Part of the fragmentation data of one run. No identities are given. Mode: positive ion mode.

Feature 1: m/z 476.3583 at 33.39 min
"72.9751","15"; "91.0670","9"; "117.0500","5"; "148.9731","58"; "167.0560","43"
"220.9931","77"; "225.0620","84"; "226.9621","14"; "239.0571","100"; "281.1220","15"
"295.0951","75"; "299.0000","77"; "313.0990","16"; "339.3790","7"; "354.9241","5"
"355.2860","5"; "369.1081","72"; "381.3221","29"

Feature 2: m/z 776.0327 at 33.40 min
"184.0900","18"; "316.3690","39"; "356.6980","28"; "384.8420","49"; "400.7880","20"
"426.8231","73"; "441.7820","33"; "468.8150","64"; "483.6920","25"; "510.8980","100"
"514.8831","52"; "526.9310","25"; "542.8541","82"; "564.8981","23"; "578.9520","47"
"591.9260","28"; "606.0450","51"; "715.9460","48"

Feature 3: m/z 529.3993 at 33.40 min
"86.0760","6"; "103.0850","2"; "104.1111","73"; "183.9910","100"; "258.0200","2"
"346.3521","3"; "452.1880","2"; "511.3430","19"

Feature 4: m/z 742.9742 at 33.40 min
"184.1350","74"; "383.7860","20"; "412.0270","18"; "426.7350","21"; "454.0001","15"
"467.8130","11"; "468.7040","15"; "469.1630","11"; "494.9401","11"; "495.8380","55"
"509.6700","12"; "510.0180","13"; "510.8391","64"; "525.0020","14"; "536.8130","11"
"537.9481","71"; "577.8000","17"; "619.8610","100"

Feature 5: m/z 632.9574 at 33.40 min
"81.0291","6"; "252.1691","62"; "263.2630","16"; "264.9240","7"; "265.2620","15"
"266.2731","10"; "282.3030","100"; "354.7680","13"; "368.4380","21"; "382.7780","14"
"397.7250","8"; "424.7270","20"; "466.9020","22"; "508.9850","15"; "523.9130","9"
"551.0211","18"; "602.6300","9"; "614.6671","35"

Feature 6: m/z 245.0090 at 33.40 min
"55.0170","52"; "56.9880","28"; "83.0621","55"; "84.0570","47"; "86.9190","26"
"92.9941","21"; "99.0540","63"; "119.1191","28"; "133.0821","24"; "144.9480","44"
"147.0770","24"; "149.1230","28"; "160.9081","69"; "162.9830","100"; "188.9521","44"
"199.1761","32"; "217.0720","27"; "227.1840","31"

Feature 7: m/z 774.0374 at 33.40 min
"149.0880","25"; "150.0641","10"; "167.0580","21"; "184.0051","58"; "221.0910","63"
"222.0410","24"; "225.0020","65"; "226.0150","19"; "239.1250","100"; "239.9930","31"
"295.0860","36"; "295.9951","21"; "298.9680","36"; "299.9841","35"; "368.8740","13"
"369.2240","16"; "370.0781","39"; "507.9191","11"

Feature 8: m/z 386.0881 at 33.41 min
"72.9970","15"; "73.9921","20"; "90.9870","19"; "148.9621","20"; "150.0060","9"
"167.0361","10"; "221.0800","22"; "222.0540","31"; "225.0210","56"; "226.0950","50"
"228.0280","12"; "239.0850","27"; "239.8851","10"; "240.1940","14"; "296.1151","14"
"299.9691","23"; "327.0630","10"; "357.7780","100"

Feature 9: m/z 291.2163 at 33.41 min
"56.9591","46"; "71.0530","14"; "81.0211","27"; "85.1000","28"; "95.1130","26"
"97.1151","19"; "104.9690","26"; "109.0540","15"; "121.0030","100"; "123.0940","31"
"137.0360","15"; "197.0580","30"; "212.9700","22"; "217.1610","15"; "235.1200","14"
"249.1750","21"; "255.1640","18"; "273.2160","29"

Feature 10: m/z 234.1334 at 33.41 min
"56.9791","89"; "95.1180","7"; "101.1190","4"; "105.1180","3"; "107.1330","4"
"109.1250","6"; "123.1000","8"; "147.0900","6"; "150.9990","5"; "156.0170","3"
"161.0290","4"; "175.1290","4"; "179.1611","100"; "189.1591","4"; "193.0730","5"
"207.2290","3"; "217.2421","4"; "218.0090","3"

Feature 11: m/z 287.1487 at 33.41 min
"54.9121","17"; "56.9910","14"; "63.0020","16"; "69.0500","60"; "81.0010","23"
"97.0380","25"; "99.0470","75"; "109.0800","22"; "111.0900","100"; "123.1140","15"
"133.1300","20"; "135.1520","25"; "161.0750","27"; "163.0531","14"; "177.1020","19"
"227.1630","22"; "259.1790","16"; "269.2831","43"

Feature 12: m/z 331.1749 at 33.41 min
"54.9690","7"; "57.0070","21"; "70.9930","14"; "72.9570","11"; "81.0220","8"
"91.0790","20"; "95.0570","15"; "99.0161","100"; "108.0210","26"; "109.0130","6"
"111.0570","9"; "146.9961","8"; "148.8890","6"; "177.1351","11"; "229.0041","21"
"247.0100","6"; "270.8050","13"; "313.2671","21"

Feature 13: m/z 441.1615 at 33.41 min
"57.0291","23"; "58.9280","28"; "80.9780","14"; "85.0680","15"; "98.9980","79"
"100.0820","26"; "102.0270","35"; "109.1130","19"; "117.1220","14"; "135.1001","17"
"160.0240","14"; "164.1121","16"; "335.1131","18"; "353.1771","42"; "355.9401","16"
"358.0131","17"; "371.8290","100"; "399.9840","27"

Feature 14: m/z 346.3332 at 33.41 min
"56.9281","56"; "68.9810","32"; "73.0780","48"; "74.0410","65"; "81.0900","51"
"82.9921","75"; "92.8650","53"; "97.0271","48"; "99.0281","100"; "102.0840","56"
"121.0640","42"; "123.0270","28"; "135.0950","68"; "144.9140","31"; "199.1450","34"
"246.0211","33"; "254.1920","32"; "318.1490","43"

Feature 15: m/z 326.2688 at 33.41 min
"56.9471","47"; "58.9680","81"; "62.0341","7"; "71.0260","21"; "88.1240","30"
"88.8690","8"; "95.0310","5"; "97.0800","7"; "117.0030","6"; "121.0290","18"
"133.0740","7"; "165.1000","8"; "183.0720","18"; "207.1581","10"; "210.0771","11"
"241.9931","48"; "266.1640","8"; "326.2710","100"

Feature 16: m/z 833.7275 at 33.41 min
"86.0670","12"; "125.0691","2"; "146.9010","19"; "184.0650","69"; "185.1351","14"
"185.9960","9"; "187.0250","3"; "341.2790","3"; "628.4210","5"; "649.5270","10"
"650.6511","100"; "651.3810","3"; "773.7670","3"; "774.6030","51"

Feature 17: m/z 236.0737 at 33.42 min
"44.9410","3"; "56.0310","18"; "56.9961","41"; "58.9250","6"; "77.0920","9"
"95.0350","40"; "102.1321","6"; "104.0900","18"; "105.0840","9"; "133.1000","10"
"135.0791","8"; "141.0000","58"; "149.1840","3"; "158.9911","4"; "170.9940","3"
"178.9650","6"; "180.0190","33"; "219.0930","100"

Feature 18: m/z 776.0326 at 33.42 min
"357.7830","19"; "385.8230","41"; "400.8030","29"; "426.8230","26"; "427.8050","27"
"442.7440","36"; "469.7721","58"; "484.7141","27"; "511.9720","100"; "515.8640","53"
"527.9290","24"; "543.9330","59"; "553.8970","22"; "565.8210","21"; "579.9510","61"
"593.0010","26"; "607.2200","23"; "716.9551","63"

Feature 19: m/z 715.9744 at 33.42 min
"356.9961","22"; "384.8010","88"; "399.6670","34"; "400.7980","20"; "426.8360","100"
"441.7090","32"; "468.9041","69"; "483.9140","40"; "495.9220","16"; "510.9250","100"
"514.8400","41"; "515.7190","15"; "542.9170","47"; "564.0380","20"; "564.9271","22"
"578.9330","66"; "591.8961","25"; "605.9830","62"

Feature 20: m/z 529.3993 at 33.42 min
"104.1261","80"; "104.9680","21"; "127.0121","3"; "152.9860","3"; "184.0311","100"
"185.0510","18"; "208.1670","2"; "325.7230","2"; "343.0000","3"; "347.1530","3"
"355.3371","3"; "369.2760","31"; "385.3581","3"; "411.9950","3"; "470.1490","4"
"488.5420","4"; "512.4080","20"; "515.1940","5"

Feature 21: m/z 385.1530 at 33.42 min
"73.0380","14"; "91.0640","12"; "149.0340","25"; "151.0161","13"; "161.9410","12"
"167.0820","14"; "221.1160","27"; "223.0430","31"; "225.0390","60"; "226.0530","15"
"227.0050","100"; "229.0790","19"; "239.0830","21"; "240.0131","11"; "241.1430","27"
"245.8661","13"; "301.0520","16"; "359.0480","11"

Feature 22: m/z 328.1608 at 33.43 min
"56.9721","17"; "68.9570","3"; "72.9300","6"; "91.0481","12"; "95.0670","4"
"98.9321","22"; "99.9501","3"; "122.9911","4"; "138.8731","3"; "171.9860","3"
"221.0740","97"; "224.9930","43"; "226.9531","9"; "234.0060","5"; "239.0450","100"
"243.7591","5"; "244.1010","4"; "275.2780","4"

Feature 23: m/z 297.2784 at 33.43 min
"54.9670","31"; "56.9991","41"; "69.0060","21"; "70.9891","15"; "73.0660","25"
"81.0650","22"; "83.0950","17"; "91.0160","24"; "93.0161","12"; "95.0331","16"
"97.0250","16"; "111.0400","18"; "225.0450","44"; "226.0120","16"; "227.0421","100"
"229.0380","24"; "280.9091","18"; "283.0640","23"

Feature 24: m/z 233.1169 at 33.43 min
"56.9440","40"; "58.9411","10"; "71.0701","6"; "95.0611","7"; "105.0310","9"
"109.1091","8"; "121.1470","16"; "135.1300","7"; "145.0420","12"; "159.1001","12"
"163.0231","14"; "177.1131","18"; "178.1600","8"; "187.1820","8"; "191.0180","16"
"205.1750","8"; "215.1810","12"; "233.1150","100"

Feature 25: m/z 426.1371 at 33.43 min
"56.9850","7"; "69.0570","6"; "82.9611","4"; "85.1220","5"; "101.0440","18"
"111.1421","6"; "202.1840","4"; "228.9380","36"; "258.1521","4"; "270.9771","33"
"348.8850","4"; "349.2260","6"; "355.7340","100"; "356.6690","5"; "369.6801","6"
"383.7640","20"; "384.2260","6"; "409.4550","4"

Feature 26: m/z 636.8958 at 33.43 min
"110.9800","6"; "337.2281","7"; "339.3011","100"; "341.3400","11"; "358.8860","6"
"402.7690","9"; "414.8031","8"; "430.7000","11"; "472.7070","17"; "486.6671","11"
"500.7200","7"; "501.1920","6"; "513.7820","12"; "514.8610","10"; "603.5030","50"
"620.5671","7"; "621.0471","15"; "622.8320","6"

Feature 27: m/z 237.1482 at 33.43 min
"56.9851","87"; "58.9690","70"; "69.0150","57"; "71.0721","36"; "81.0860","49"
"83.0450","36"; "93.0171","35"; "95.0380","100"; "107.1250","38"; "111.1291","54"
"121.0850","67"; "149.0080","38"; "161.0090","40"; "163.0180","44"; "181.0770","43"
"191.1270","46"; "219.0520","47"; "220.0220","86"

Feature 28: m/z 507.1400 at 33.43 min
"104.0190","41"; "123.0370","100"; "124.0060","37"; "184.0270","12"; "202.1640","7"
"271.1190","7"; "353.8931","19"; "381.7160","49"; "382.1230","28"; "395.8360","11"
"411.0121","19"; "411.8181","15"; "423.4850","8"; "423.8380","29"; "426.0790","11"
"446.2271","7"; "465.8670","19"; "490.1600","14"

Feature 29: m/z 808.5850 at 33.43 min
"86.0861","7"; "146.9720","7"; "184.0540","100"; "185.0240","2"; "603.6320","6"
"625.6380","19"; "749.5630","11"

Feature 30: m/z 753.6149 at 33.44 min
"86.0540","3"; "184.0780","100"; "185.0190","32"; "186.0390","12"; "570.5630","6"

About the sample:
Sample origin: Homo sapiens
Instrument: Orbitrap Eclipse
Sample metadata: material: plasma (NIST SRM 1950 reference material); method: MS/MS in quadrupole linear ion trap
Project: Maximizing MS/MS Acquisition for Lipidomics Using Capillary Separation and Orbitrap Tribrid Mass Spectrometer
